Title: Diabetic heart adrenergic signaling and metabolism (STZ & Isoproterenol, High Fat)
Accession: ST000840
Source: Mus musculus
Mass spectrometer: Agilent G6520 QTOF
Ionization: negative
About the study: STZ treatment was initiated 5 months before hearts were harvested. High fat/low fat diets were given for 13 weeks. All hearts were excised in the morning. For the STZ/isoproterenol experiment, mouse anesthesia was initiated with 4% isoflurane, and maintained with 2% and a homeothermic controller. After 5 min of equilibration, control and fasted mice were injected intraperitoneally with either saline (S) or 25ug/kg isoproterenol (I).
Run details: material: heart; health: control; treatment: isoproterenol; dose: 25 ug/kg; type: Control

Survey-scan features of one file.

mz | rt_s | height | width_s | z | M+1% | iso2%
395.847 | 1431 | 1.3e3 | 12 | - | - | -
534.786 | 1431 | 1.3e3 | 25 | - | - | -
505.947 | 1431 | 1.0e3 | 18 | - | - | -
463.956 | 1432 | 4.1e3 | 13 | 1 | 12 | -
396.846 | 1432 | 3.7e3 | 201 | 1 | 36 | -
474.821 | 1432 | 2.0e3 | 18 | - | - | -
853.017 | 1432 | 1.8e3 | 10 | - | - | -
469.962 | 1432 | 1.7e3 | 15 | 1 | 26 | -
412.808 | 1432 | 1.2e3 | 19 | - | - | -
273.868 | 1432 | 8.4e2 | 48 | - | - | -
581.950 | 1433 | 3.1e3 | 9 | 1 | 28 | -
346.039 | 1433 | 2.9e3 | 16 | - | - | -
158.916 | 1433 | 1.5e3 | 15 | - | - | -
483.957 | 1433 | 1.5e3 | 15 | - | - | -
525.958 | 1433 | 1.5e3 | 16 | - | - | -
294.978 | 1433 | 1.4e3 | 25 | - | - | -
450.933 | 1433 | 1.1e3 | 16 | - | - | -
347.033 | 1433 | 9.6e2 | 15 | - | - | -
371.958 | 1433 | 9.6e2 | 21 | - | - | -
874.996 | 1433 | 8.7e2 | 11 | - | - | -
155.935 | 1434 | 1.2e3 | 6 | - | - | -
603.934 | 1434 | 1.2e3 | 37 | - | - | -
352.841 | 1434 | 1.1e3 | 44 | - | - | -
357.073 | 1435 | 1.1e3 | 16 | - | - | -
475.822 | 1435 | 8.4e2 | 22 | - | - | -
134.038 | 1435 | 8.3e2 | 13 | - | - | -
456.812 | 1436 | 1.2e3 | 18 | - | - | -
350.843 | 1436 | 1.0e3 | 66 | - | - | -
123.998 | 1438 | 8.1e2 | 27 | - | - | -
376.927 | 1439 | 1.2e3 | 10 | - | - | -
360.952 | 1440 | 4.1e3 | 12 | - | - | -
983.963 | 1440 | 1.1e3 | 199 | - | - | -
311.893 | 1440 | 9.2e2 | 15 | - | - | -
344.993 | 1441 | 2.4e3 | 12 | - | - | -
339.975 | 1443 | 1.5e3 | 14 | - | - | -
314.890 | 1445 | 1.1e3 | 13 | - | - | -
116.949 | 1446 | 1.3e3 | 9 | - | - | -
338.878 | 1448 | 1.3e3 | 68 | - | - | -
194.900 | 1449 | 2.7e3 | 10 | - | - | -
398.843 | 1449 | 9.0e2 | 48 | - | - | -
155.937 | 1450 | 1.6e3 | 256 | - | - | -
198.942 | 1451 | 2.2e3 | 161 | - | - | -
366.873 | 1451 | 8.4e2 | 31 | - | - | -
366.869 | 1453 | 1.2e3 | 8 | - | - | -
337.881 | 1454 | 1.5e3 | 87 | - | - | -
338.882 | 1455 | 1.1e3 | 7 | - | - | -
233.032 | 1455 | 8.0e2 | 12 | - | - | -
230.903 | 1460 | 8.4e2 | 41 | - | - | -
116.951 | 1462 | 1.7e3 | 46 | - | - | -
194.902 | 1463 | 2.7e3 | 8 | - | - | -
116.949 | 1464 | 1.2e3 | 8 | - | - | -
299.487 | 1467 | 2.7e3 | 17 | 2 | 35 | -
290.482 | 1468 | 3.9e3 | 16 | - | - | -
251.495 | 1468 | 1.4e3 | 14 | - | - | -
370.850 | 1468 | 1.2e3 | 23 | - | - | -
172.514 | 1469 | 3.1e3 | 15 | - | - | -
677.959 | 1469 | 1.4e3 | 12 | 1 | 36 | -
329.470 | 1469 | 1.2e3 | 14 | 2 | 41 | -
250.046 | 1469 | 1.1e3 | 17 | - | - | -
266.075 | 1470 | 2.1e3 | 13 | - | - | -
599.985 | 1470 | 2.1e3 | 13 | - | - | -
274.867 | 1470 | 1.8e3 | 173 | - | - | -
342.467 | 1470 | 1.3e3 | 14 | - | - | -
503.999 | 1470 | 1.1e3 | 13 | - | - | -
625.982 | 1470 | 1.0e3 | 13 | - | - | -
925.105 | 1470 | 1.0e3 | 9 | 1 | 44 | -
210.987 | 1470 | 9.4e2 | 9 | - | - | -
643.990 | 1470 | 9.4e2 | 10 | - | - | -
268.487 | 1470 | 9.4e2 | 15 | - | - | -
312.982 | 1470 | 9.2e2 | 18 | 2 | 47 | -
347.480 | 1470 | 8.2e2 | 19 | - | - | -
382.083 | 1471 | 3.0e3 | 14 | 1 | 22 | -
206.056 | 1471 | 2.9e3 | 14 | - | - | -
260.999 | 1471 | 2.4e3 | 11 | 2 | 39 | -
581.974 | 1471 | 2.4e3 | 13 | 1 | 30 | 20
310.886 | 1471 | 2.2e3 | 254 | - | - | -
506.007 | 1471 | 1.7e3 | 15 | - | - | -
566.012 | 1471 | 1.3e3 | 14 | - | - | -
78.953 | 1471 | 1.2e3 | 15 | - | - | -
377.462 | 1471 | 1.1e3 | 13 | 2 | 61 | -
269.504 | 1472 | 3.4e3 | 13 | 2 | 24 | -
261.002 | 1472 | 2.3e3 | 13 | - | - | -
290.983 | 1472 | 1.4e3 | 10 | - | - | -
294.874 | 1472 | 1.4e3 | 25 | - | - | -
561.999 | 1472 | 1.4e3 | 16 | 1 | 26 | -
541.986 | 1472 | 9.4e2 | 10 | - | - | -
238.506 | 1472 | 8.2e2 | 15 | - | - | -
312.485 | 1473 | 2.0e3 | 13 | - | - | -
293.876 | 1473 | 1.5e3 | 37 | - | - | -
418.056 | 1473 | 1.1e3 | 14 | - | - | -
114.996 | 1473 | 1.0e3 | 16 | - | - | -
600.988 | 1473 | 9.4e2 | 10 | - | - | -
230.653 | 1473 | 8.6e2 | 17 | - | - | -
338.474 | 1474 | 3.2e3 | 19 | - | - | -
138.929 | 1474 | 1.0e3 | 30 | - | - | -
176.033 | 1474 | 8.6e2 | 23 | - | - | -
352.841 | 1476 | 1.7e3 | 35 | - | - | -
194.895 | 1478 | 2.7e3 | 12 | 1 | 20 | -
330.899 | 1479 | 1.0e3 | 21 | - | - | -
276.916 | 1481 | 8.4e2 | 44 | - | - | -
